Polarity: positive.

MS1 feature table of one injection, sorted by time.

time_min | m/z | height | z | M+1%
14.11 | 335.158 | 1.0e1 | - | -
14.11 | 568.611 | 4.1e0 | - | -
14.12 | 145.960 | 3.0e1 | - | -
14.12 | 113.969 | 1.5e1 | - | -
14.12 | 101.513 | 1.4e1 | - | -
14.12 | 337.294 | 1.0e1 | - | -
14.12 | 167.994 | 6.1e0 | - | -
14.13 | 563.563 | 6.1e0 | - | -
14.14 | 115.969 | 2.4e1 | - | -
14.14 | 496.452 | 1.1e1 | - | -
14.14 | 795.540 | 8.1e0 | - | -
14.15 | 539.207 | 3.2e1 | - | -
14.15 | 466.272 | 2.9e1 | - | -
14.15 | 109.521 | 5.1e0 | - | -
14.16 | 284.923 | 2.7e1 | - | -
14.16 | 313.923 | 1.2e1 | - | -
14.16 | 364.365 | 6.1e0 | - | -
14.16 | 256.922 | 1.7e1 | - | -
14.16 | 195.998 | 7.1e0 | - | -
14.16 | 280.256 | 7.1e0 | - | -
14.16 | 534.512 | 5.1e0 | - | -
14.17 | 270.108 | 2.9e1 | - | -
14.17 | 747.567 | 5.9e0 | - | -
14.18 | 241.896 | 2.0e1 | - | -
14.18 | 291.623 | 6.1e0 | - | -
14.19 | 505.268 | 2.8e1 | - | -
14.19 | 422.394 | 8.9e0 | - | -
14.20 | 100.963 | 1.0e1 | - | -
14.20 | 137.969 | 1.0e1 | - | -
14.20 | 504.469 | 4.1e0 | - | -
14.21 | 245.888 | 2.2e1 | - | -
14.21 | 117.966 | 1.3e1 | - | -
14.21 | 540.572 | 8.1e0 | - | -
14.22 | 295.893 | 7.1e0 | - | -
14.22 | 478.457 | 8.1e0 | - | -
14.22 | 616.606 | 7.1e0 | - | -
14.22 | 110.524 | 4.9e0 | - | -
14.23 | 270.104 | 2.6e1 | - | -
14.23 | 113.964 | 1.1e1 | - | -
14.23 | 650.655 | 5.1e0 | - | -
14.24 | 115.970 | 2.7e1 | - | -
14.24 | 154.972 | 1.8e1 | - | -
14.24 | 117.960 | 7.1e0 | - | -
14.24 | 140.471 | 6.0e0 | - | -
14.24 | 522.517 | 5.1e0 | - | -
14.24 | 424.406 | 4.5e0 | - | -
14.25 | 141.966 | 3.6e1 | - | -
14.25 | 113.020 | 3.4e1 | - | -
14.25 | 686.143 | 4.1e0 | - | -
14.26 | 145.961 | 2.7e1 | - | -
14.26 | 142.992 | 2.0e1 | - | -
14.26 | 658.518 | 1.1e1 | - | -
14.27 | 494.467 | 6.1e0 | - | -
14.27 | 125.978 | 1.3e1 | - | -
14.27 | 449.259 | 1.1e1 | - | -
14.27 | 100.964 | 9.1e0 | - | -
14.27 | 187.986 | 4.1e0 | - | -
14.28 | 311.273 | 3.6e1 | - | -
14.28 | 313.917 | 1.1e1 | - | -
14.29 | 186.986 | 3.1e1 | - | -
14.29 | 183.973 | 1.0e1 | - | -
14.29 | 114.018 | 8.6e0 | - | -
14.30 | 270.606 | 1.2e1 | - | -
14.30 | 291.614 | 1.1e1 | - | -
14.30 | 562.558 | 7.1e0 | - | -
14.30 | 687.096 | 5.1e0 | - | -
14.31 | 165.997 | 2.2e1 | - | -
14.32 | 505.261 | 2.5e1 | - | -
14.33 | 141.961 | 2.7e1 | - | -
14.33 | 241.894 | 2.2e1 | - | -
14.33 | 101.972 | 7.5e0 | - | -
14.33 | 464.413 | 6.1e0 | - | -
14.33 | 223.997 | 3.4e1 | - | -
14.33 | 117.964 | 9.1e0 | - | -
14.33 | 226.012 | 4.1e0 | - | -
14.34 | 112.521 | 3.6e1 | - | -
14.34 | 102.132 | 9.1e0 | - | -
14.34 | 102.096 | 8.1e0 | - | -
14.34 | 111.962 | 6.1e0 | - | -
14.34 | 352.328 | 6.1e0 | - | -
14.35 | 302.990 | 1.6e1 | - | -
14.35 | 468.461 | 1.0e1 | - | -
14.35 | 620.627 | 7.1e0 | - | -
14.36 | 137.961 | 1.0e1 | - | -
14.37 | 444.345 | 7.1e0 | - | -
14.37 | 291.890 | 7.1e0 | - | -
14.38 | 570.469 | 1.3e1 | - | -
14.38 | 508.499 | 1.0e1 | - | -
14.38 | 185.986 | 7.5e0 | - | -
14.38 | 479.462 | 4.1e0 | - | -
14.38 | 101.076 | 2.6e1 | - | -
14.38 | 507.279 | 1.7e1 | - | -
14.38 | 354.943 | 8.1e0 | - | -
14.38 | 566.594 | 8.1e0 | - | -
14.39 | 140.998 | 4.3e1 | - | -
14.39 | 482.409 | 1.4e1 | - | -
14.39 | 408.370 | 8.1e0 | - | -
14.40 | 443.342 | 1.4e1 | - | -
14.40 | 102.096 | 8.1e0 | - | -
14.41 | 245.884 | 2.7e1 | - | -
